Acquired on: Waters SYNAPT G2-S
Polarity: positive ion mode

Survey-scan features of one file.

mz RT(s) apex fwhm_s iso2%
428.015 374 1.6e2 8 -
179.979 374 1.4e2 7 -
624.097 374 1.3e2 6 -
234.851 374 1.3e2 3 -
262.845 374 2.0e2 7 -
157.995 374 1.4e2 6 -
102.949 374 1.0e2 5 -
100.927 374 1.0e2 7 -
229.092 375 3.0e2 5 -
137.956 375 2.9e2 4 -
327.183 375 2.9e2 4 -
150.908 375 2.3e2 4 -
161.005 375 2.2e2 23 -
371.017 375 2.6e2 11 -
118.081 375 2.3e2 11 -
413.247 375 2.2e2 6 -
519.922 375 1.5e2 14 -
309.921 375 1.3e2 9 -
87.941 375 1.1e2 6 -
98.979 375 8.9e1 8 -
257.087 376 5.0e2 18 -
125.982 376 2.0e2 6 -
174.174 376 1.5e2 6 -
191.929 378 5.2e2 11 -
268.895 378 2.4e2 7 -
247.880 378 2.3e2 7 -
275.135 378 1.3e2 7 -
210.924 378 1.2e2 9 -
236.925 379 4.1e2 7 -
371.210 379 3.7e2 6 -
231.108 379 2.4e2 8 -
219.887 379 2.0e2 10 -
174.176 379 1.8e2 13 -
295.823 379 1.3e2 14 -
261.115 380 2.6e2 11 -
347.801 380 2.3e2 4 -
195.112 380 1.4e2 9 -
192.931 381 2.9e2 19 -
388.235 381 2.5e2 7 -
258.875 382 2.9e2 9 -
217.851 382 2.2e2 6 -
140.954 382 1.8e2 8 -
142.956 382 1.7e2 6 -
213.878 382 1.7e2 5 -
199.170 382 1.0e2 4 -
194.108 382 3.4e2 6 -
110.956 383 1.9e2 5 -
199.140 383 1.8e2 11 -
156.884 383 1.7e2 8 -
166.951 383 1.7e2 31 -
218.920 384 2.3e2 7 -
229.093 384 1.8e2 5 -
169.899 384 1.3e2 5 -
149.900 385 1.7e2 15 -
104.004 386 3.9e2 29 -
126.965 386 2.1e2 6 -
138.984 386 2.1e2 11 -
409.004 386 1.7e2 10 -
231.089 387 4.3e2 5 -
130.002 387 1.8e2 10 -
428.017 387 1.8e2 4 -
173.041 387 1.1e2 8 -
182.953 388 3.3e2 11 -
392.795 388 2.2e2 11 -
393.191 388 2.2e2 18 -
429.217 388 1.3e2 10 -
247.881 388 3.5e2 7 -
258.872 388 2.4e2 13 -
388.233 388 2.1e2 10 -
131.923 388 1.8e2 5 -
688.120 388 1.6e2 8 -
155.062 388 1.1e2 7 -
236.925 391 3.4e2 10 -
55.932 391 1.9e2 12 -
371.018 391 1.8e2 27 -
290.844 391 1.7e2 16 -
131.962 391 1.5e2 12 -
413.241 391 1.4e2 16 -
186.947 392 1.5e2 10 -
98.980 392 1.4e2 6 -
229.096 392 1.3e2 9 -
233.062 392 1.3e2 9 -
185.914 392 1.1e2 22 -
188.928 392 1.3e2 14 -
133.079 392 7.4e1 7 -
432.258 393 3.9e2 18 -
415.233 393 3.9e2 20 -
231.088 393 3.3e2 15 -
193.920 393 2.9e2 7 -
191.926 393 2.3e2 12 -
437.216 393 1.9e2 4 -
152.049 393 1.7e2 26 -
223.894 393 1.4e2 4 -
138.965 393 1.3e2 9 -
199.142 394 2.5e2 19 -
143.953 394 2.4e2 9 -
213.878 394 2.4e2 4 -
111.963 394 2.4e2 33 -
149.017 394 2.1e2 22 -
231.080 394 2.0e2 3 -
231.109 394 1.7e2 13 -
103.950 394 1.2e2 11 -
277.081 395 5.3e2 18 -
197.119 395 2.3e2 6 -
429.221 395 2.1e2 9 -
109.965 395 1.2e2 6 -
158.089 396 3.5e2 6 -
309.924 396 1.2e2 11 -
125.982 397 3.3e2 5 -
245.123 397 2.8e2 11 -
196.904 397 1.8e2 22 -
181.977 397 1.8e2 5 -
281.083 397 7.6e1 6 -
179.981 398 2.1e2 22 -
428.011 398 1.3e2 9 -
145.027 399 2.2e2 9 -
453.189 399 1.4e2 9 -
277.084 401 3.5e2 8 -
214.905 401 3.0e2 11 -
624.099 401 2.1e2 13 -
98.967 401 9.7e1 7 -
199.170 403 1.7e2 13 -
334.205 403 1.6e2 8 -
100.928 403 1.5e2 8 -
69.030 403 1.4e2 6 -
241.871 404 3.7e2 12 -
136.927 404 2.2e2 8 -
225.901 404 1.4e2 12 -
236.927 405 5.2e2 25 -
108.956 405 2.7e2 16 -
443.014 405 2.4e2 8 -
191.923 405 1.9e2 10 -
437.211 405 1.9e2 17 -
301.059 406 3.5e2 7 -
140.064 406 2.4e2 10 -
481.243 406 1.9e2 7 -
251.113 406 1.4e2 10 -
309.917 406 7.4e1 7 -
135.986 406 1.5e2 15 -
476.284 407 4.5e2 5 -
145.923 407 3.0e2 20 -
640.729 407 1.3e2 5 -
125.981 408 2.1e2 10 -
103.951 408 1.6e2 10 -
159.954 408 1.2e2 11 -
640.331 408 3.9e2 6 -
307.845 408 2.3e2 9 -
290.843 408 2.1e2 9 -
177.119 408 1.6e2 12 -
459.255 409 3.7e2 5 -
213.879 409 2.3e2 5 -
277.082 409 2.1e2 6 -
186.947 409 1.9e2 4 -
181.976 409 1.6e2 6 -
138.966 409 1.5e2 8 -
102.950 409 1.4e2 16 -
413.247 409 1.3e2 7 -
497.213 409 1.0e2 5 -
118.081 410 1.9e2 6 -
640.129 411 4.4e2 6 -
533.772 411 3.4e2 6 -
137.958 411 3.0e2 14 -
173.070 412 5.1e2 11 -
141.976 412 3.6e2 16 -
217.848 413 2.2e2 6 -
102.008 413 4.9e2 9 -
230.879 415 3.5e2 7 -
149.017 415 2.4e2 6 -
218.917 416 4.6e2 15 -
151.915 416 2.3e2 12 -
213.877 416 2.8e2 6 -
171.141 417 3.7e2 12 -
443.014 417 3.5e2 7 -
125.980 417 3.3e2 3 -
503.282 417 2.2e2 3 -
231.110 417 1.8e2 4 -
247.880 417 1.7e2 5 -
223.895 418 2.3e2 15 -
219.044 419 3.1e2 15 -
301.060 420 2.4e2 4 -
100.952 421 4.6e2 8 -
199.085 421 2.7e2 21 -
116.971 421 2.2e2 13 -
785.533 421 4.9e2 7 -
71.926 421 2.4e2 5 -
259.139 422 3.4e2 5 -
214.907 423 3.8e2 19 -
201.877 424 3.7e2 12 -
227.201 682 4.5e2 6 -
215.890 691 3.8e2 60 -
437.314 693 4.6e2 10 -
228.269 693 3.4e2 8 -
619.534 696 5.2e2 22 -
117.960 696 5.0e2 46 -
182.963 696 4.9e2 48 -
513.244 696 2.9e2 35 -
818.360 697 4.1e2 16 -
126.961 697 4.0e2 26 -
289.155 700 4.6e2 9 -
263.199 700 3.1e2 26 -
177.128 704 3.4e2 8 -
181.123 704 3.1e2 11 -
250.863 704 2.7e2 14 -
209.155 708 4.2e2 34 -
495.235 710 4.3e2 18 -
88.005 710 4.2e2 33 -
556.276 710 3.9e2 15 -
251.166 710 3.9e2 22 -
273.168 710 3.7e2 17 -
485.257 710 2.8e2 17 -
621.334 712 5.3e2 16 -
978.389 712 3.7e2 24 -
263.236 715 3.8e2 17 -
191.180 715 2.9e2 15 -
109.102 715 2.8e2 13 -
225.092 715 2.3e2 19 -
177.093 717 4.3e2 24 -
955.665 717 3.0e2 18 -
225.114 719 5.2e2 20 -
415.071 719 4.5e2 11 -
670.560 719 3.9e2 26 -
405.263 719 3.4e2 24 -
278.049 719 3.1e2 16 -
603.537 721 5.1e2 15 -
313.237 721 4.9e2 14 -
329.211 721 3.3e2 22 -
675.523 721 2.2e2 14 -
269.210 723 4.3e2 24 -
228.270 723 4.0e2 74 -
428.340 723 3.8e2 10 -
342.311 723 3.2e2 27 -
219.992 723 2.8e2 12 -
495.239 723 2.4e2 18 -
550.429 727 5.2e2 21 -
192.126 727 4.7e2 14 -
209.191 727 4.3e2 49 -
939.673 727 4.1e2 20 -
95.086 727 4.0e2 36 -
245.881 727 3.4e2 47 -
96.962 727 3.3e2 27 -
605.331 727 2.8e2 12 -
550.435 728 4.7e2 25 -
818.362 728 4.3e2 33 -
584.313 728 3.5e2 8 -
703.495 728 2.8e2 18 -
979.678 730 3.1e2 13 -
181.123 730 2.9e2 30 -
789.591 732 3.2e2 19 -
855.583 732 3.2e2 22 -
277.214 733 3.4e2 9 -
811.584 733 2.1e2 15 -
255.175 735 3.4e2 29 -
458.277 735 3.1e2 16 -
761.571 735 3.1e2 21 -
141.960 735 2.3e2 15 -
126.961 735 2.3e2 24 -
721.575 736 4.2e2 19 -
171.150 736 4.1e2 29 -
793.550 736 3.9e2 13 -
957.693 736 3.6e2 20 -
133.087 736 2.7e2 22 -
505.391 740 4.2e2 23 -
983.689 740 3.5e2 10 -
121.102 740 3.2e2 22 -
705.579 740 3.1e2 22 -
255.232 740 2.8e2 31 -
812.597 741 3.5e2 18 -
634.450 741 2.4e2 11 -
483.371 743 4.8e2 37 -
811.555 743 4.7e2 29 -
591.354 743 4.6e2 20 -
759.547 743 4.3e2 23 -
235.207 743 2.2e2 15 -
722.508 744 4.2e2 18 -
295.204 744 2.6e2 30 -
354.285 744 2.0e2 13 -
678.478 746 4.3e2 23 -
810.565 746 4.1e2 17 -
803.588 746 3.7e2 21 -
802.570 746 3.6e2 23 -
731.507 746 3.6e2 7 -
895.665 746 3.2e2 13 -
884.682 746 3.1e2 19 -
668.539 746 3.0e2 34 -
554.427 746 2.1e2 10 -
509.374 748 4.8e2 13 -
718.536 748 4.6e2 25 -
733.537 748 4.6e2 29 -
637.562 748 4.2e2 43 -
441.323 748 3.7e2 27 -
720.540 748 3.4e2 21 -
81.070 748 2.6e2 20 -
291.232 750 5.2e2 41 -
691.511 750 5.1e2 17 -
109.102 750 4.1e2 23 -
265.255 750 3.9e2 12 -
630.539 750 2.9e2 25 -
914.658 750 2.6e2 14 -
273.223 753 5.0e2 35 -
503.377 753 4.3e2 34 -
759.560 753 4.2e2 15 -
895.673 753 3.5e2 13 -
727.546 753 2.8e2 18 -
573.488 755 5.1e2 15 -
787.577 755 4.7e2 26 -
717.501 755 3.8e2 36 -
439.345 755 3.6e2 27 -
801.550 755 3.4e2 17 -
927.627 755 3.4e2 17 -
427.281 757 4.5e2 39 -
966.696 757 4.4e2 22 -
747.530 757 4.2e2 46 -
884.665 757 3.9e2 19 -
606.472 757 3.7e2 21 -
839.582 757 3.4e2 10 -
761.576 759 5.2e2 36 -
581.347 759 4.2e2 15 -
782.651 759 3.6e2 17 -
737.552 759 3.4e2 31 -
695.565 761 5.2e2 30 -
797.616 761 4.8e2 24 -
279.234 761 4.5e2 19 -
799.549 761 4.1e2 28 -
245.227 761 3.9e2 31 -
955.685 761 3.8e2 9 -
265.253 761 3.2e2 19 -
628.544 761 3.2e2 15 -
149.133 761 3.0e2 21 -
881.680 761 2.8e2 8 -
88.005 763 4.9e2 21 -
813.593 763 3.7e2 21 -
341.265 763 3.1e2 11 -
732.524 766 3.9e2 33 -
817.559 768 5.2e2 28 -
770.546 768 4.6e2 31 -
841.607 768 4.4e2 15 -
799.564 768 4.2e2 25 -
931.667 768 3.4e2 15 -
829.618 768 3.1e2 21 -
731.588 768 2.7e2 22 -
775.609 770 5.0e2 17 -
144.984 770 3.4e2 11 -
326.217 772 3.7e2 37 -
831.577 772 3.5e2 11 -
754.617 772 3.1e2 23 -
789.611 775 3.7e2 20 -
869.612 775 3.5e2 25 -
174.091 775 3.0e2 19 -
745.557 778 4.0e2 27 -
818.361 778 3.9e2 38 -
715.535 780 4.9e2 14 -
773.561 780 4.2e2 47 -
872.616 780 4.0e2 35 -
952.726 782 5.3e2 21 -
457.294 782 5.0e2 17 -
625.306 782 4.3e2 36 -
419.284 782 4.2e2 23 -
997.692 782 4.0e2 12 -
165.992 784 5.2e2 59 -
113.108 784 5.2e2 35 -
220.158 784 4.5e2 18 -
855.635 784 4.5e2 20 -
216.125 784 3.5e2 18 -
439.346 784 3.0e2 21 -
341.306 786 5.2e2 29 -
732.537 786 5.1e2 67 -
468.390 786 4.9e2 22 -
263.238 786 4.6e2 61 -
931.708 786 4.4e2 22 -
120.056 786 3.7e2 27 -
720.532 788 5.0e2 25 -
729.570 788 4.7e2 19 -
971.668 788 4.3e2 48 -
838.634 791 4.4e2 21 -
135.093 793 5.2e2 18 -
771.578 793 5.1e2 14 -
722.520 793 5.0e2 21 -
83.061 793 4.5e2 27 -
938.686 796 5.3e2 14 -
184.035 796 5.3e2 23 -
744.587 796 5.2e2 50 -
909.715 796 5.0e2 33 -
795.612 796 4.5e2 21 -
947.667 796 3.9e2 14 -
861.603 796 3.3e2 16 -
780.638 798 5.2e2 41 -
505.390 798 4.9e2 44 -
786.628 798 3.4e2 19 -
181.110 800 5.3e2 58 -
885.624 800 5.0e2 12 -
873.676 800 4.1e2 18 -
980.685 800 4.0e2 17 -
421.297 800 3.7e2 27 -
940.698 802 5.1e2 41 -
174.090 805 4.4e2 36 -
85.077 805 4.3e2 35 -
747.607 807 4.2e2 35 -
849.588 807 3.6e2 14 -
477.359 809 4.6e2 68 -
682.523 809 4.5e2 18 -
